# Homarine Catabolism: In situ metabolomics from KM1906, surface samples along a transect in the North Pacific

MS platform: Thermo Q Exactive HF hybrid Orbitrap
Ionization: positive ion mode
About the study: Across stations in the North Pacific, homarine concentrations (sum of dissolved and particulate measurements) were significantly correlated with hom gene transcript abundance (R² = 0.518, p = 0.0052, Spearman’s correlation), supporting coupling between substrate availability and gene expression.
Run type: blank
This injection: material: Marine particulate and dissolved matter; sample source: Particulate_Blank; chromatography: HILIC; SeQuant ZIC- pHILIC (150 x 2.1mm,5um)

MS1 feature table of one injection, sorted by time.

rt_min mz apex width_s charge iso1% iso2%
16.62 122.097 2.9e4 25 - - -
16.64 211.097 3.4e4 16 - - -
16.64 201.963 3.3e4 18 - - -
16.64 429.974 3.1e4 13 - - -
16.65 143.011 1.1e5 441 - - -
16.65 349.969 4.0e4 33 - - -
16.65 542.941 3.5e4 8 - - -
16.67 220.133 4.6e4 72 - - -
16.67 223.945 3.4e4 34 - - -
16.67 167.013 3.1e4 18 - - -
16.68 83.536 8.5e4 12 - - -
16.71 73.066 3.1e4 19 - - -
16.71 98.097 3.1e4 13 - - -
16.73 329.965 3.6e4 14 - - -
16.73 83.039 3.5e4 16 - - -
16.73 116.953 2.8e4 16 - - -
16.74 227.240 3.7e4 9 - - -
16.74 298.948 3.3e4 14 - - -
16.76 126.067 3.8e4 33 - - -
16.76 99.056 3.0e4 13 - - -
16.76 370.991 2.9e4 10 - - -
16.77 114.956 1.5e5 26 - - -
16.77 271.275 4.9e4 74 - - -
16.77 142.123 3.9e4 10 - - -
16.77 312.041 3.4e4 29 - - -
16.77 496.919 3.3e4 7 - - -
16.79 297.049 4.1e4 45 - - -
16.80 274.274 3.4e4 8 - - -
16.80 107.086 3.2e4 12 - - -
16.82 171.138 3.2e4 50 - - -
16.82 159.975 3.2e4 11 - - -
16.83 125.020 9.7e4 21 - - -
16.83 174.993 2.9e4 14 - - -
16.85 239.964 4.1e4 34 - - -
16.86 142.002 9.6e4 56 - - -
16.86 262.050 3.6e4 37 - - -
16.86 243.978 3.4e4 15 - - -
16.86 67.042 3.0e4 9 - - -
16.86 375.117 2.8e4 11 - - -
16.86 329.964 2.8e4 9 - - -
16.88 85.052 3.1e4 14 - - -
16.88 97.001 2.9e4 14 - - -
16.89 198.185 3.9e4 11 - - -
16.89 201.001 3.7e4 26 - - -
16.89 80.980 3.2e4 54 - - -
16.89 415.982 3.2e4 21 - - -
16.91 138.028 7.2e4 77 - - -
16.91 101.028 4.5e4 20 - - -
16.91 308.991 3.5e4 47 - - -
16.92 241.155 3.7e4 13 - - -
16.92 104.050 2.9e4 11 - - -
16.94 206.934 3.7e4 9 - - -
16.94 87.092 3.7e4 27 - - -
16.95 367.095 5.4e4 8 - - -
16.95 105.045 5.4e4 23 - - -
16.95 251.985 3.3e4 34 - - -
16.95 183.102 3.1e4 9 - - -
16.95 141.014 3.0e4 28 - - -
16.97 137.056 3.1e4 10 - - -
16.99 83.038 7.5e4 9 - - -
16.99 95.019 4.7e4 41 - - -
16.99 151.097 4.1e4 5 - - -
16.99 184.075 3.8e4 59 - - -
16.99 167.013 3.4e4 29 - - -
16.99 215.164 2.9e4 9 - - -
17.00 167.047 1.3e5 235 - - -
17.00 183.078 3.3e4 11 - - -
17.02 93.041 3.2e4 11 - - -
17.02 468.905 2.9e4 7 - - -
17.02 370.991 2.9e4 10 - - -
17.03 77.039 5.2e4 11 - - -
17.03 118.123 3.6e4 53 - - -
17.03 183.034 3.3e4 33 - - -
17.05 261.006 3.7e4 23 - - -
17.05 140.015 3.1e4 13 - - -
17.05 144.139 2.9e4 22 - - -
17.05 116.953 2.9e4 14 - - -
17.06 175.990 3.3e4 33 - - -
17.09 181.122 3.2e4 17 - - -
17.11 350.965 3.5e4 6 - - -
17.11 229.199 3.3e4 49 - - -
17.11 242.996 3.2e4 24 - - -
17.11 191.958 3.1e4 30 - - -
17.12 144.031 2.8e4 14 - - -
17.14 122.687 2.9e4 9 - - -
17.15 329.965 4.0e4 11 - - -
17.15 497.919 3.1e4 36 - - -
17.15 227.024 2.9e4 12 - - -
17.15 134.964 2.9e4 19 - - -
17.17 131.118 3.3e4 8 - - -
17.17 212.165 3.2e4 25 - - -
17.18 159.008 3.1e4 11 - - -
17.20 274.274 4.7e4 31 - - -
17.20 183.034 3.3e4 8 - - -
17.20 142.123 2.8e4 27 - - -
17.20 167.107 2.8e4 18 - - -
17.21 341.104 3.4e4 16 - - -
17.21 99.971 3.3e4 10 - - -
17.21 416.979 2.9e4 27 - - -
17.21 115.558 2.8e4 7 - - -
17.23 350.017 3.0e4 11 - - -
17.24 130.086 4.0e4 80 - - -
17.24 315.999 3.3e4 16 - - -
17.26 145.028 2.9e4 12 - - -
17.26 187.126 2.9e4 11 - - -
17.29 70.066 1.3e5 19 - - -
17.29 120.056 8.3e4 12 - - -
17.29 99.067 4.7e4 57 - - -
17.29 116.071 4.5e4 44 - - -
17.29 85.077 4.0e4 13 - - -
17.29 262.050 3.9e4 9 - - -
17.30 84.056 4.3e4 17 - - -
17.30 106.038 3.4e4 28 - - -
17.32 95.061 1.0e5 22 - - -
17.32 136.062 5.4e4 59 - - -
17.32 370.991 4.4e4 24 - - -
17.32 211.097 3.6e4 17 - - -
17.32 87.056 2.9e4 42 - - -
17.33 77.039 6.5e4 65 - - -
17.33 227.237 5.0e4 48 - - -
17.33 137.057 4.9e4 26 - - -
17.33 343.296 4.3e4 61 - - -
17.33 183.036 3.3e4 18 - - -
17.33 228.019 3.2e4 11 - - -
17.33 122.072 3.1e4 16 - - -
17.35 375.117 3.2e4 10 - - -
17.37 542.941 4.4e4 60 - - -
17.37 122.097 3.2e4 18 - - -
17.38 100.113 8.2e4 29 - - -
17.38 142.048 4.7e4 89 - - -
17.38 367.094 4.7e4 47 - - -
17.38 83.039 3.6e4 46 - - -
17.38 523.896 3.4e4 6 - - -
17.38 217.007 3.0e4 18 - - -
17.40 73.532 1.2e5 67 - - -
17.40 500.949 5.1e4 46 - - -
17.40 314.147 4.2e4 10 - - -
17.40 297.049 4.0e4 47 - - -
17.40 239.128 3.9e4 8 - - -
17.40 153.033 3.8e4 21 - - -
17.40 157.134 3.4e4 11 - - -
17.40 88.051 3.4e4 8 - - -
17.40 397.972 3.3e4 13 - - -
17.41 101.028 5.5e4 24 - - -
17.41 144.081 3.4e4 8 - - -
17.41 159.008 3.2e4 24 - - -
17.41 147.113 2.9e4 13 - - -
17.43 167.068 1.2e5 451 - - -
17.43 499.952 3.9e4 36 - - -
17.43 141.091 3.7e4 8 - - -
17.43 329.965 3.6e4 7 - - -
17.43 81.521 3.5e4 8 - - -
17.43 227.234 3.5e4 6 - - -
17.43 159.975 3.4e4 34 - - -
17.43 99.971 2.8e4 11 - - -
17.44 156.983 1.3e5 219 - - -
17.44 80.050 9.6e4 25 - - -
17.44 290.269 2.9e4 28 - - -
17.44 360.181 2.9e4 8 - - -
17.44 383.400 2.8e4 26 - - -
17.46 394.007 4.0e4 34 - - -
17.46 180.073 3.6e4 26 - - -
17.46 108.081 3.4e4 9 - - -
17.46 286.986 3.0e4 12 - - -
17.47 199.054 3.5e4 15 - - -
17.47 218.003 3.4e4 25 - - -
17.47 213.972 3.4e4 13 - - -
17.47 98.978 3.0e4 24 - - -
17.49 261.006 3.4e4 63 - - -
17.49 140.067 3.4e4 37 - - -
17.49 178.023 3.2e4 8 - - -
17.49 267.977 3.0e4 27 - - -
17.50 259.008 1.0e5 314 - - -
17.50 184.075 4.1e4 40 - - -
17.50 105.074 3.7e4 88 - - -
17.50 426.949 3.7e4 17 - - -
17.50 197.995 3.1e4 9 - - -
17.52 359.139 6.4e4 46 - - -
17.52 201.001 3.3e4 33 - - -
17.53 91.030 4.8e4 34 - - -
17.55 260.009 3.9e4 51 - - -
17.56 206.934 4.0e4 74 - - -
17.56 239.964 4.0e4 26 - - -
17.56 424.264 3.7e4 33 - - -
17.58 141.014 4.4e4 125 - - -
17.58 183.033 3.5e4 49 - - -
17.58 368.958 3.2e4 13 - - -
17.59 438.998 4.5e4 30 - - -
17.59 175.990 4.0e4 30 - - -
17.59 316.000 3.9e4 9 - - -
17.59 81.521 3.9e4 12 - - -
17.59 243.017 3.5e4 20 - - -
17.59 89.060 3.0e4 20 - - -
17.61 227.234 4.4e4 14 - - -
17.61 104.050 3.4e4 10 - - -
17.61 179.054 3.4e4 11 - - -
17.62 141.114 4.1e4 63 - - -
17.62 416.979 4.0e4 23 - - -
17.62 144.139 3.1e4 22 - - -
17.62 161.014 3.0e4 23 - - -
17.62 87.092 2.8e4 23 - - -
17.64 101.028 6.2e4 23 - - -
17.64 183.078 3.1e4 12 - - -
17.64 174.993 2.8e4 17 - - -
17.65 217.006 4.0e4 7 - - -
17.65 126.067 3.3e4 20 - - -
17.65 543.942 3.0e4 11 - - -
17.65 253.952 2.9e4 9 - - -
17.65 87.056 2.8e4 23 - - -
17.67 64.017 6.8e4 50 - - -
17.67 142.123 3.8e4 17 - - -
17.67 412.948 3.0e4 16 - - -
17.67 237.001 2.9e4 6 - - -
17.68 181.048 4.9e4 5 - - -
17.68 452.928 3.7e4 5 - - -
17.68 302.998 3.6e4 9 - - -
17.68 111.541 3.3e4 15 - - -
17.68 89.108 2.9e4 7 - - -
17.70 93.022 1.4e5 160 - - -
17.70 502.915 3.3e4 18 - - -
17.70 341.104 3.0e4 29 - - -
17.71 122.097 2.9e4 25 - - -
17.73 142.002 1.1e5 116 - - -
17.73 219.990 3.0e4 14 - - -
17.74 122.687 3.9e4 40 - - -
17.74 201.001 3.3e4 4 - - -
17.74 312.041 3.1e4 8 - - -
17.74 397.971 2.8e4 9 - - -
17.76 140.067 3.9e4 42 - - -
17.76 497.919 3.4e4 16 - - -
17.77 191.957 4.9e4 29 - - -
17.77 445.926 3.8e4 11 - - -
17.77 316.000 3.4e4 7 - - -
17.77 123.396 2.8e4 26 - - -
17.79 441.913 5.7e4 14 - - -
17.79 180.073 3.4e4 7 - - -
17.79 199.054 3.4e4 10 - - -
17.82 438.998 4.6e4 15 - - -
17.82 102.536 3.6e4 17 - - -
17.82 153.033 3.4e4 17 - - -
17.83 320.929 1.3e5 10 - - -
17.83 448.952 1.2e5 13 1 39 30
17.83 321.913 1.0e5 13 - - -
17.83 259.937 5.5e4 13 - - -
17.83 346.927 5.0e4 14 - - -
17.83 366.911 5.0e4 12 - - -
17.83 302.999 3.6e4 5 - - -
17.83 198.149 3.2e4 7 - - -
17.83 260.009 3.0e4 20 - - -
17.85 262.888 1.4e5 15 - - -
17.85 319.880 6.4e4 14 - - -
17.85 325.884 5.6e4 13 - - -
17.85 212.165 4.4e4 10 - - -
17.85 181.048 3.9e4 8 - - -
17.85 412.948 3.7e4 8 - - -
17.85 425.936 3.3e4 14 - - -
17.85 550.869 3.0e4 6 - - -
17.85 140.015 2.9e4 10 - - -
17.85 74.531 2.8e4 7 - - -
17.86 464.929 5.3e4 12 - - -
17.86 242.996 3.8e4 14 - - -
17.86 81.521 3.1e4 21 - - -
17.88 360.907 1.3e5 14 - - -
17.88 345.931 5.4e4 12 - - -
17.88 157.134 4.4e4 7 - - -
17.88 112.076 3.2e4 13 - - -
17.89 97.077 5.0e4 12 - - -
17.89 101.071 3.7e4 90 - - -
17.89 113.071 3.2e4 51 - - -
17.91 229.199 3.5e4 5 - - -
17.91 87.092 3.5e4 35 - - -
17.91 142.123 3.2e4 17 - - -
17.91 159.008 3.0e4 26 - - -
17.91 116.953 2.9e4 12 - - -
17.92 329.965 3.8e4 99 - - -
17.94 73.532 1.2e5 39 - - -
17.94 214.972 2.9e4 15 - - -
17.95 111.541 2.9e4 5 - - -
17.97 85.052 2.9e4 13 - - -
17.98 120.972 4.3e4 13 - - -
17.98 153.091 3.3e4 15 - - -
17.98 120.056 3.3e4 15 - - -
18.00 208.967 3.0e4 6 - - -
18.00 115.956 2.9e4 13 - - -
18.01 439.995 3.8e4 89 - - -
18.01 229.199 3.7e4 11 - - -
18.01 155.107 3.4e4 9 - - -
18.01 544.939 3.4e4 5 - - -
18.01 241.999 3.0e4 28 - - -
18.03 412.948 2.8e4 9 - - -
18.05 101.028 5.6e4 22 - - -
18.05 426.949 3.5e4 4 - - -
18.05 123.396 3.4e4 20 - - -
18.06 183.994 3.2e4 9 - - -
18.06 173.081 2.9e4 12 - - -
18.08 126.067 3.4e4 37 - - -
18.08 174.993 3.4e4 5 - - -
18.09 352.980 5.4e4 16 - - -
18.09 90.092 4.3e4 19 - - -
18.09 228.019 3.4e4 54 - - -
18.12 248.123 5.8e4 28 - - -
18.12 367.094 4.6e4 16 - - -
18.12 88.051 3.4e4 10 - - -
18.12 160.181 3.3e4 5 - - -
18.14 216.095 8.5e4 68 - - -
18.14 143.004 6.7e4 5 - - -
18.14 118.123 3.6e4 45 - - -
18.14 96.056 3.5e4 16 - - -
18.14 159.975 3.0e4 7 - - -
18.14 215.164 3.0e4 10 - - -
18.14 145.028 3.0e4 8 - - -
18.15 339.264 4.3e4 47 - - -
18.15 208.967 3.8e4 6 - - -
18.15 213.972 3.0e4 27 - - -
18.17 184.130 4.4e4 21 - - -
18.17 144.139 4.0e4 15 - - -
18.17 454.961 3.4e4 18 - - -
18.17 109.102 3.3e4 64 - - -
18.17 211.097 3.2e4 15 - - -
18.17 544.940 3.0e4 23 - - -
18.18 101.028 5.5e4 9 - - -
18.18 95.019 4.9e4 25 - - -
18.18 360.181 3.3e4 9 - - -
18.20 175.119 1.7e5 28 - - -
18.20 113.108 1.4e5 335 - - -
18.20 392.288 4.7e4 167 - - -
18.20 218.003 4.7e4 23 - - -
18.20 262.050 4.4e4 29 - - -
18.20 178.023 3.4e4 19 - - -
18.20 167.106 3.4e4 35 - - -
18.20 106.038 3.0e4 24 - - -
18.21 184.124 1.1e5 27 - - -
18.21 83.039 4.6e4 8 - - -
18.21 175.990 4.1e4 6 - - -
18.21 102.536 3.5e4 15 - - -
18.21 424.264 3.1e4 22 - - -
18.23 138.106 3.5e4 7 - - -
18.23 243.016 3.2e4 33 - - -
18.24 267.977 3.1e4 23 - - -
18.26 89.060 4.0e4 16 - - -
18.26 297.050 3.0e4 15 - - -
18.26 142.123 2.8e4 7 - - -
18.27 88.113 6.1e4 46 - - -
18.29 104.908 7.7e4 44 - - -
18.29 142.048 3.9e4 8 - - -
18.29 81.521 3.4e4 6 - - -
18.32 240.022 1.8e5 309 - - -
18.32 502.915 3.2e4 15 - - -
18.32 174.993 2.9e4 14 - - -
18.33 242.996 3.9e4 20 - - -
18.35 122.072 3.7e4 9 - - -
18.35 198.185 3.2e4 26 - - -
18.35 219.990 3.0e4 7 - - -
18.36 437.997 7.4e4 115 - - -
18.36 171.138 3.5e4 11 - - -
18.36 214.972 3.1e4 6 - - -
18.38 120.973 4.4e4 14 - - -
18.38 397.972 3.5e4 20 - - -
18.39 126.035 4.4e4 74 - - -
18.39 412.948 4.1e4 14 - - -
18.39 218.003 4.1e4 12 - - -
18.39 274.274 3.5e4 27 - - -
18.41 143.055 7.4e4 75 - - -
18.41 343.296 4.0e4 37 - - -
18.41 175.990 4.0e4 40 - - -
18.41 343.154 3.8e4 108 - - -
18.41 201.001 3.4e4 39 - - -
18.41 102.536 3.0e4 11 - - -
18.42 140.997 1.2e5 114 - - -
18.42 101.985 1.1e5 24 - - -
18.42 353.936 4.7e4 33 - - -
18.42 503.913 3.8e4 36 - - -
18.42 140.016 3.6e4 24 - - -
18.44 642.889 4.2e4 7 - - -
18.44 327.001 3.8e4 17 - - -
18.44 178.023 3.2e4 14 - - -
18.44 134.964 2.9e4 24 - - -
18.45 89.072 4.8e4 92 - - -
18.45 239.964 3.9e4 43 - - -
18.45 105.074 3.4e4 38 - - -
18.47 241.155 4.2e4 85 - - -
18.47 116.953 3.4e4 11 - - -
18.47 230.141 2.8e4 12 - - -
18.48 77.039 6.7e4 12 - - -
18.48 394.007 3.2e4 13 - - -
18.48 498.917 2.8e4 15 - - -
18.50 151.097 2.8e4 12 - - -
18.50 261.006 2.8e4 10 - - -
18.51 167.047 1.3e5 9 - - -
18.51 120.973 5.7e4 8 - - -
18.51 215.164 3.0e4 5 - - -
18.51 177.026 3.0e4 4 - - -
18.51 502.915 2.9e4 7 - - -
18.53 123.117 2.9e4 5 - - -
18.54 232.984 9.6e4 189 - - -
18.54 227.241 4.6e4 10 - - -
18.56 73.532 1.0e5 35 - - -
18.56 424.264 3.7e4 33 - - -
18.56 341.104 3.7e4 8 - - -
18.56 267.977 3.6e4 33 - - -
